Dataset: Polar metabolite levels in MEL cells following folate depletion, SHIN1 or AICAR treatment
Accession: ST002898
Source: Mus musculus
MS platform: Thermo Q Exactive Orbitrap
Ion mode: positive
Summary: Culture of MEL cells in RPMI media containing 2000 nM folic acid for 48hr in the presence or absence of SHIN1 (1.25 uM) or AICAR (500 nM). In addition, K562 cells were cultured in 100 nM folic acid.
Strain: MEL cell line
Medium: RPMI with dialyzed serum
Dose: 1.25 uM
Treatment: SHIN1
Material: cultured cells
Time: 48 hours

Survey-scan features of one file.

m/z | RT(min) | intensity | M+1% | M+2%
324.129 | 3.11 | 3.1e5 | - | -
297.108 | 3.11 | 2.9e5 | - | -
227.055 | 3.11 | 2.8e5 | - | -
367.135 | 3.11 | 2.8e5 | 9 | -
325.124 | 3.11 | 2.3e5 | - | -
341.119 | 3.11 | 2.1e5 | - | -
611.162 | 3.11 | 2.0e5 | - | -
526.157 | 3.11 | 2.0e5 | - | -
426.125 | 3.12 | 7.4e5 | - | -
115.050 | 3.14 | 7.2e5 | - | -
346.077 | 3.14 | 4.2e5 | - | -
409.098 | 3.14 | 3.3e5 | - | -
528.157 | 3.14 | 2.7e5 | 16 | -
238.092 | 3.14 | 2.2e5 | - | -
245.113 | 3.16 | 1.6e6 | 15 | -
510.090 | 3.16 | 1.1e6 | 20 | -
144.982 | 3.16 | 7.5e5 | - | -
264.072 | 3.16 | 7.0e5 | - | -
167.093 | 3.16 | 6.8e5 | - | -
498.146 | 3.16 | 4.6e5 | 10 | -
265.103 | 3.16 | 4.5e5 | - | -
192.072 | 3.16 | 4.2e5 | - | -
431.080 | 3.16 | 4.1e5 | 11 | -
173.092 | 3.16 | 3.7e5 | - | -
354.147 | 3.16 | 3.7e5 | 33 | -
104.107 | 3.16 | 3.2e5 | - | -
298.113 | 3.16 | 2.8e5 | - | -
198.038 | 3.16 | 2.4e5 | - | -
754.573 | 3.16 | 2.2e5 | - | -
382.146 | 3.16 | 2.0e5 | - | -
158.154 | 3.16 | 1.9e5 | - | -
509.094 | 3.17 | 4.6e5 | - | -
427.101 | 3.17 | 2.4e5 | - | -
192.075 | 3.19 | 1.5e6 | - | -
130.050 | 3.19 | 1.3e6 | - | -
428.097 | 3.19 | 9.7e5 | 17 | -
170.093 | 3.19 | 7.6e5 | - | -
368.119 | 3.19 | 7.1e5 | - | -
405.132 | 3.19 | 6.9e5 | - | -
386.130 | 3.19 | 6.7e5 | - | -
334.094 | 3.19 | 5.6e5 | - | -
140.082 | 3.19 | 4.9e5 | - | -
236.093 | 3.19 | 4.9e5 | - | -
291.119 | 3.19 | 4.7e5 | - | -
394.115 | 3.19 | 4.3e5 | - | -
215.072 | 3.19 | 4.1e5 | - | -
333.110 | 3.19 | 3.8e5 | - | -
452.121 | 3.19 | 3.7e5 | - | -
146.981 | 3.19 | 3.7e5 | - | -
183.077 | 3.19 | 3.5e5 | - | -
265.111 | 3.19 | 3.0e5 | - | -
352.105 | 3.19 | 2.5e5 | - | -
240.051 | 3.19 | 2.5e5 | - | -
227.103 | 3.19 | 2.4e5 | - | -
307.114 | 3.19 | 2.1e5 | - | -
74.049 | 3.19 | 2.1e5 | - | -
724.526 | 3.19 | 2.0e5 | - | -
397.108 | 3.19 | 2.0e5 | - | -
293.135 | 3.19 | 1.9e5 | - | -
284.233 | 3.19 | 2.1e5 | - | -
193.084 | 3.21 | 1.2e6 | - | -
318.135 | 3.21 | 1.0e6 | - | -
175.080 | 3.21 | 7.0e5 | - | -
573.104 | 3.21 | 6.7e5 | - | -
88.039 | 3.21 | 5.4e5 | - | -
272.040 | 3.21 | 4.6e5 | - | -
116.071 | 3.21 | 4.1e5 | - | -
161.092 | 3.21 | 3.6e5 | - | -
161.064 | 3.21 | 3.4e5 | - | -
728.559 | 3.21 | 2.0e5 | - | -
375.121 | 3.21 | 1.9e5 | - | -
433.163 | 3.21 | 2.4e5 | - | -
204.087 | 3.23 | 1.4e6 | - | -
162.076 | 3.23 | 9.5e5 | - | -
146.081 | 3.23 | 8.8e5 | - | -
72.044 | 3.23 | 5.5e5 | - | -
124.039 | 3.23 | 5.2e5 | - | -
298.057 | 3.23 | 4.4e5 | - | -
148.097 | 3.23 | 4.4e5 | - | -
516.112 | 3.23 | 3.8e5 | - | -
596.146 | 3.23 | 3.5e5 | - | -
227.067 | 3.23 | 3.4e5 | - | -
91.717 | 3.23 | 3.2e5 | - | -
247.101 | 3.23 | 3.1e5 | - | -
412.137 | 3.23 | 2.9e5 | - | -
128.071 | 3.23 | 2.5e5 | - | -
586.428 | 3.23 | 2.4e5 | - | -
377.137 | 3.23 | 2.4e5 | - | -
339.135 | 3.23 | 2.3e5 | - | -
463.173 | 3.23 | 2.1e5 | - | -
430.219 | 3.23 | 2.1e5 | - | -
460.126 | 3.23 | 2.1e5 | - | -
428.080 | 3.23 | 1.9e5 | - | -
413.134 | 3.24 | 8.4e5 | 21 | -
259.093 | 3.24 | 8.3e5 | - | -
517.108 | 3.24 | 7.6e5 | 20 | -
299.088 | 3.24 | 6.4e5 | - | -
439.173 | 3.24 | 2.2e5 | - | -
114.055 | 3.26 | 1.2e6 | - | -
340.132 | 3.26 | 9.9e5 | - | -
318.042 | 3.26 | 9.4e5 | - | -
374.038 | 3.26 | 9.3e5 | - | -
364.105 | 3.26 | 8.3e5 | - | -
103.058 | 3.26 | 7.8e5 | - | -
379.152 | 3.26 | 6.2e5 | 25 | -
487.141 | 3.26 | 6.1e5 | 11 | -
493.133 | 3.26 | 6.0e5 | - | -
694.192 | 3.26 | 5.3e5 | - | -
601.102 | 3.26 | 5.1e5 | - | -
279.135 | 3.26 | 4.4e5 | - | -
189.088 | 3.26 | 4.2e5 | - | -
236.113 | 3.26 | 4.0e5 | - | -
157.077 | 3.26 | 3.5e5 | - | -
350.108 | 3.26 | 3.3e5 | - | -
175.072 | 3.26 | 3.3e5 | - | -
236.077 | 3.26 | 3.2e5 | - | -
415.119 | 3.26 | 2.9e5 | - | -
270.064 | 3.26 | 2.6e5 | - | -
468.188 | 3.26 | 2.6e5 | - | -
469.130 | 3.26 | 2.1e5 | - | -
796.621 | 3.26 | 2.1e5 | - | -
800.616 | 3.26 | 2.1e5 | - | -
130.087 | 3.26 | 2.0e5 | - | -
373.042 | 3.26 | 1.9e5 | - | -
754.536 | 3.26 | 1.8e5 | - | -
240.143 | 3.26 | 1.8e5 | - | -
484.147 | 3.26 | 4.5e5 | - | -
355.064 | 3.28 | 1.4e6 | 21 | -
143.082 | 3.28 | 1.2e6 | - | -
156.066 | 3.28 | 1.2e6 | - | -
261.061 | 3.28 | 1.0e6 | - | -
469.184 | 3.28 | 6.2e5 | 29 | -
84.044 | 3.28 | 5.2e5 | - | -
511.159 | 3.28 | 4.8e5 | 28 | -
583.180 | 3.28 | 4.7e5 | - | -
412.109 | 3.28 | 4.7e5 | - | -
653.166 | 3.28 | 4.0e5 | - | -
413.085 | 3.28 | 3.8e5 | - | -
548.195 | 3.28 | 3.7e5 | - | -
195.094 | 3.28 | 3.5e5 | - | -
412.156 | 3.28 | 3.4e5 | - | -
564.155 | 3.28 | 3.4e5 | - | -
371.111 | 3.28 | 3.3e5 | - | -
103.039 | 3.28 | 3.2e5 | - | -
143.034 | 3.28 | 3.0e5 | - | -
363.108 | 3.28 | 2.6e5 | - | -
298.108 | 3.28 | 2.5e5 | - | -
364.135 | 3.28 | 2.1e5 | - | -
405.148 | 3.28 | 2.0e5 | - | -
483.150 | 3.28 | 1.9e5 | - | -
541.206 | 3.29 | 1.3e6 | 33 | -
549.192 | 3.29 | 4.6e5 | - | -
540.209 | 3.29 | 3.7e5 | - | -
198.076 | 3.31 | 9.6e5 | - | -
299.105 | 3.31 | 8.3e5 | 7 | -
192.018 | 3.31 | 6.6e5 | - | -
126.055 | 3.31 | 4.9e5 | - | -
376.122 | 3.31 | 3.7e5 | - | -
230.103 | 3.31 | 3.2e5 | - | -
397.150 | 3.31 | 3.1e5 | - | -
522.144 | 3.31 | 2.7e5 | - | -
326.049 | 3.31 | 2.0e5 | - | -
508.165 | 3.33 | 1.6e6 | 18 | -
393.103 | 3.33 | 1.6e6 | 15 | -
278.104 | 3.33 | 1.3e6 | - | -
372.107 | 3.33 | 9.5e5 | 8 | -
192.100 | 3.33 | 8.4e5 | - | -
414.082 | 3.33 | 8.3e5 | - | -
398.147 | 3.33 | 8.2e5 | 10 | -
285.072 | 3.33 | 7.3e5 | 22 | -
383.161 | 3.33 | 6.6e5 | - | -
612.138 | 3.33 | 6.2e5 | - | -
556.169 | 3.33 | 6.1e5 | - | -
430.056 | 3.33 | 5.6e5 | 8 | -
235.101 | 3.33 | 5.3e5 | - | -
476.081 | 3.33 | 4.5e5 | - | -
359.126 | 3.33 | 4.3e5 | - | -
422.147 | 3.33 | 4.0e5 | - | -
532.076 | 3.33 | 3.5e5 | - | -
277.108 | 3.33 | 3.4e5 | - | -
452.107 | 3.33 | 3.4e5 | - | -
514.158 | 3.33 | 3.4e5 | - | -
446.113 | 3.33 | 3.2e5 | - | -
388.082 | 3.33 | 2.7e5 | - | -
131.034 | 3.33 | 2.5e5 | - | -
344.063 | 3.33 | 2.1e5 | - | -
334.016 | 3.33 | 2.0e5 | - | -
404.136 | 3.33 | 2.0e5 | - | -
442.136 | 3.33 | 2.0e5 | - | -
173.056 | 3.35 | 9.9e5 | - | -
507.168 | 3.35 | 7.3e5 | - | -
499.183 | 3.35 | 7.1e5 | - | -
611.141 | 3.35 | 4.8e5 | - | -
604.153 | 3.35 | 4.0e5 | - | -
486.090 | 3.35 | 3.9e5 | - | -
470.132 | 3.35 | 3.4e5 | - | -
155.045 | 3.35 | 2.7e5 | - | -
231.048 | 3.35 | 2.5e5 | - | -
317.103 | 3.35 | 2.4e5 | - | -
184.085 | 3.35 | 2.3e5 | - | -
475.085 | 3.35 | 2.0e5 | - | -
172.116 | 3.35 | 1.9e5 | - | -
142.620 | 3.38 | 1.4e6 | - | -
318.099 | 3.38 | 9.0e5 | 16 | -
345.060 | 3.38 | 7.2e5 | - | -
339.108 | 3.38 | 7.0e5 | - | -
383.119 | 3.38 | 6.9e5 | 20 | -
387.071 | 3.38 | 5.8e5 | - | -
350.038 | 3.38 | 5.7e5 | - | -
206.103 | 3.38 | 4.8e5 | - | -
427.161 | 3.38 | 4.1e5 | - | -
540.155 | 3.38 | 3.8e5 | 43 | 101
163.072 | 3.38 | 3.7e5 | - | -
234.077 | 3.38 | 3.6e5 | - | -
718.539 | 3.38 | 3.5e5 | - | -
249.108 | 3.38 | 2.9e5 | - | -
539.158 | 3.38 | 2.8e5 | - | -
229.155 | 3.38 | 2.6e5 | - | -
323.079 | 3.38 | 2.4e5 | - | -
532.131 | 3.38 | 2.1e5 | - | -
253.129 | 3.38 | 2.0e5 | - | -
386.074 | 3.38 | 1.8e5 | - | -
400.244 | 3.38 | 1.8e5 | - | -
508.077 | 3.38 | 4.0e5 | - | -
406.139 | 3.38 | 2.0e5 | - | -
408.114 | 3.40 | 6.9e5 | - | -
104.107 | 3.40 | 3.1e5 | - | -
136.062 | 3.40 | 2.8e5 | - | -
412.126 | 3.40 | 2.4e5 | - | -
485.093 | 3.40 | 2.3e5 | - | -
507.080 | 3.40 | 2.1e5 | - | -
247.093 | 3.40 | 1.8e5 | - | -
381.119 | 3.41 | 1.2e6 | - | -
352.121 | 3.41 | 7.4e5 | - | -
438.105 | 3.41 | 4.4e5 | - | -
498.144 | 3.41 | 2.6e5 | - | -
428.107 | 3.42 | 1.1e6 | - | -
345.079 | 3.42 | 5.8e5 | - | -
274.065 | 3.42 | 4.2e5 | - | -
526.139 | 3.42 | 3.9e5 | - | -
396.130 | 3.42 | 3.1e5 | - | -
341.108 | 3.42 | 3.0e5 | - | -
232.045 | 3.42 | 2.8e5 | - | -
562.428 | 3.42 | 2.7e5 | - | -
188.019 | 3.42 | 2.7e5 | - | -
230.990 | 3.42 | 2.4e5 | - | -
372.059 | 3.42 | 2.2e5 | - | -
352.088 | 3.42 | 2.0e5 | - | -
185.056 | 3.45 | 1.5e6 | - | -
226.092 | 3.45 | 6.4e5 | - | -
274.057 | 3.45 | 5.3e5 | - | -
237.023 | 3.45 | 5.2e5 | - | -
276.020 | 3.45 | 4.0e5 | - | -
292.990 | 3.45 | 3.5e5 | - | -
177.040 | 3.45 | 3.4e5 | - | -
113.040 | 3.45 | 3.4e5 | - | -
128.034 | 3.45 | 3.3e5 | - | -
809.587 | 3.45 | 2.7e5 | - | -
126.066 | 3.45 | 2.6e5 | - | -
131.082 | 3.45 | 2.6e5 | - | -
489.120 | 3.45 | 2.5e5 | - | -
217.082 | 3.45 | 2.4e5 | - | -
731.606 | 3.45 | 2.3e5 | - | -
233.085 | 3.45 | 2.2e5 | - | -
340.123 | 3.45 | 9.1e5 | 16 | -
293.103 | 3.45 | 8.1e5 | - | -
338.126 | 3.45 | 2.3e5 | - | -
261.072 | 3.45 | 1.9e5 | - | -
277.016 | 3.47 | 1.5e6 | - | -
249.078 | 3.47 | 1.4e6 | - | -
276.077 | 3.47 | 1.1e6 | - | -
373.055 | 3.47 | 1.0e6 | - | -
185.083 | 3.47 | 1.0e6 | - | -
236.998 | 3.47 | 9.2e5 | - | -
137.071 | 3.47 | 8.9e5 | - | -
231.067 | 3.47 | 8.5e5 | - | -
354.156 | 3.47 | 8.3e5 | 11 | -
434.058 | 3.47 | 7.7e5 | - | -
172.024 | 3.47 | 7.3e5 | - | -
221.077 | 3.47 | 6.6e5 | - | -
482.172 | 3.47 | 6.4e5 | - | -
219.067 | 3.47 | 6.4e5 | - | -
334.077 | 3.47 | 5.6e5 | - | -
451.007 | 3.47 | 5.5e5 | - | -
370.105 | 3.47 | 5.3e5 | - | -
147.077 | 3.47 | 4.2e5 | - | -
432.095 | 3.47 | 4.1e5 | - | -
201.057 | 3.47 | 3.3e5 | - | -
295.102 | 3.47 | 3.1e5 | - | -
406.099 | 3.47 | 2.9e5 | - | -
339.060 | 3.47 | 2.7e5 | - | -
642.204 | 3.47 | 2.7e5 | - | -
420.114 | 3.47 | 2.4e5 | - | -
215.055 | 3.47 | 2.4e5 | - | -
353.160 | 3.47 | 2.3e5 | - | -
435.054 | 3.48 | 1.5e6 | - | -
330.084 | 3.48 | 1.0e6 | - | -
273.060 | 3.48 | 6.7e5 | - | -
389.029 | 3.48 | 3.5e5 | - | -
208.082 | 3.50 | 1.0e6 | - | -
404.103 | 3.50 | 6.1e5 | - | -
283.093 | 3.50 | 5.4e5 | - | -
141.036 | 3.50 | 4.6e5 | - | -
159.046 | 3.50 | 4.0e5 | - | -
115.039 | 3.50 | 3.0e5 | - | -
240.143 | 3.50 | 3.0e5 | - | -
244.043 | 3.50 | 2.9e5 | - | -
196.061 | 3.50 | 2.8e5 | - | -
225.048 | 3.50 | 2.8e5 | - | -
185.025 | 3.50 | 2.7e5 | - | -
397.126 | 3.50 | 2.7e5 | - | -
450.033 | 3.50 | 2.2e5 | - | -
648.628 | 3.50 | 2.2e5 | - | -
128.039 | 3.50 | 2.1e5 | - | -
392.136 | 3.50 | 1.8e5 | - | -
326.109 | 3.50 | 1.0e6 | - | -
168.087 | 3.52 | 1.4e6 | - | -
105.055 | 3.52 | 8.1e5 | - | -
129.036 | 3.52 | 8.0e5 | - | -
190.035 | 3.52 | 7.6e5 | - | -
347.054 | 3.52 | 6.1e5 | - | -
177.057 | 3.52 | 6.0e5 | - | -
165.014 | 3.52 | 4.7e5 | - | -
278.076 | 3.52 | 4.5e5 | - | -
146.165 | 3.52 | 3.7e5 | - | -
432.104 | 3.52 | 3.7e5 | - | -
326.280 | 3.52 | 3.1e5 | - | -
91.039 | 3.52 | 2.9e5 | - | -
412.162 | 3.52 | 2.9e5 | - | -
256.082 | 3.52 | 2.8e5 | - | -
131.051 | 3.52 | 2.7e5 | - | -
156.066 | 3.52 | 2.3e5 | - | -
311.104 | 3.52 | 5.6e5 | - | -
254.064 | 3.52 | 3.7e5 | - | -
436.057 | 3.52 | 2.5e5 | - | -
345.110 | 3.52 | 2.1e5 | - | -
194.084 | 3.54 | 9.1e5 | - | -
121.076 | 3.54 | 9.0e5 | - | -
139.087 | 3.54 | 6.8e5 | - | -
326.142 | 3.54 | 6.6e5 | - | -
364.116 | 3.54 | 6.5e5 | - | -
254.038 | 3.54 | 5.8e5 | - | -
326.100 | 3.54 | 5.0e5 | - | -
586.145 | 3.54 | 4.8e5 | - | -
377.163 | 3.54 | 4.3e5 | - | -
273.064 | 3.54 | 4.3e5 | - | -
378.084 | 3.54 | 4.1e5 | - | -
170.064 | 3.54 | 3.9e5 | - | -
381.086 | 3.54 | 3.7e5 | - | -
358.075 | 3.54 | 3.6e5 | - | -
334.094 | 3.54 | 3.6e5 | - | -
315.130 | 3.54 | 3.5e5 | - | -
451.029 | 3.54 | 3.5e5 | - | -
325.149 | 3.54 | 3.5e5 | - | -
266.114 | 3.54 | 3.1e5 | - | -
382.098 | 3.54 | 3.1e5 | - | -
815.634 | 3.54 | 2.9e5 | - | -
81.530 | 3.54 | 2.7e5 | - | -
346.058 | 3.54 | 2.6e5 | - | -
297.108 | 3.54 | 2.5e5 | - | -
336.092 | 3.54 | 2.3e5 | - | -
211.072 | 3.54 | 2.3e5 | - | -
236.093 | 3.54 | 2.1e5 | - | -
426.141 | 3.54 | 2.1e5 | - | -
73.029 | 3.54 | 2.1e5 | - | -
493.184 | 3.54 | 1.9e5 | - | -
498.163 | 3.54 | 1.9e5 | - | -
241.082 | 3.54 | 1.8e5 | - | -
447.105 | 3.55 | 5.0e5 | - | -
186.090 | 3.57 | 1.5e6 | - | -
118.123 | 3.57 | 1.5e6 | - | -
193.078 | 3.57 | 9.9e5 | - | -
260.077 | 3.57 | 8.4e5 | - | -
189.059 | 3.57 | 6.8e5 | - | -
142.050 | 3.57 | 6.2e5 | - | -
275.124 | 3.57 | 4.2e5 | - | -
427.137 | 3.57 | 3.6e5 | - | -
525.141 | 3.57 | 3.1e5 | - | -
809.588 | 3.57 | 2.6e5 | - | -
277.103 | 3.57 | 2.4e5 | - | -
346.094 | 3.57 | 2.4e5 | - | -
422.111 | 3.57 | 2.3e5 | - | -
421.162 | 3.57 | 2.3e5 | - | -
192.082 | 3.57 | 2.2e5 | - | -
261.121 | 3.57 | 2.1e5 | - | -
502.173 | 3.57 | 3.6e5 | - | -
414.168 | 3.59 | 6.8e5 | - | -
222.061 | 3.59 | 5.6e5 | - | -
414.105 | 3.59 | 3.6e5 | - | -
399.113 | 3.59 | 2.6e5 | - | -
212.017 | 3.59 | 2.4e5 | - | -
215.055 | 3.59 | 2.4e5 | - | -
184.061 | 3.59 | 2.2e5 | - | -
440.157 | 3.59 | 2.2e5 | - | -
385.105 | 3.59 | 2.1e5 | - | -
269.077 | 3.59 | 2.1e5 | - | -
355.124 | 3.60 | 9.5e5 | 23 | -
512.160 | 3.60 | 5.7e5 | - | -
319.084 | 3.61 | 8.6e5 | 18 | -
120.068 | 3.61 | 7.2e5 | - | -
